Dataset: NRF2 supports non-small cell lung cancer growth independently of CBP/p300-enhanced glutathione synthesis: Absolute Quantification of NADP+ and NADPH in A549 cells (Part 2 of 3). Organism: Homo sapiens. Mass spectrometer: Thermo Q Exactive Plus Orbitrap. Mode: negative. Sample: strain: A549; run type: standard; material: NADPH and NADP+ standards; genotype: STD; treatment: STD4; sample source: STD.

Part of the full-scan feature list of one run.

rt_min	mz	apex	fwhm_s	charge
2.16	188.011	6.2e4	11	-
2.16	203.030	5.8e4	22	-
2.17	204.026	4.2e4	6	-
2.17	492.965	3.3e4	6	-
2.17	242.166	3.2e4	6	-
2.17	114.056	3.0e4	9	-
2.17	200.125	2.7e4	4	-
2.18	77.970	3.6e4	8	-
2.18	138.934	3.4e4	9	-
2.18	223.029	3.3e4	3	-
2.18	157.087	3.1e4	47	-
2.18	265.996	2.7e4	4	-
2.18	656.944	2.6e4	3	-
2.19	344.999	8.1e4	26	-
2.19	231.019	7.0e4	33	-
2.19	254.949	3.0e4	9	-
2.19	217.012	6.1e5	38	-
2.19	73.030	4.8e5	3	-
2.19	141.022	2.7e5	21	-
2.19	621.002	1.4e5	64	-
2.19	174.984	5.1e4	2	-
2.19	578.992	3.2e4	4	-
2.19	559.951	3.1e4	2	-
2.19	227.139	3.0e4	2	-
2.19	294.942	3.0e4	3	-
2.19	213.150	2.9e4	12	-
2.19	416.980	2.8e4	3	-
2.19	156.050	2.6e4	6	-
2.20	203.023	5.1e5	38	-
2.20	215.994	4.4e4	24	-
2.20	427.002	2.7e4	3	-
2.20	71.035	2.7e4	19	-
2.21	76.970	3.6e5	2	-
2.21	202.978	8.6e4	6	-
2.21	112.052	3.3e4	5	-
2.21	172.082	2.2e5	12	-
2.21	283.029	2.0e5	44	-
2.21	141.028	5.3e4	15	-
2.21	172.103	4.4e4	5	-
2.21	242.980	3.1e4	8	-
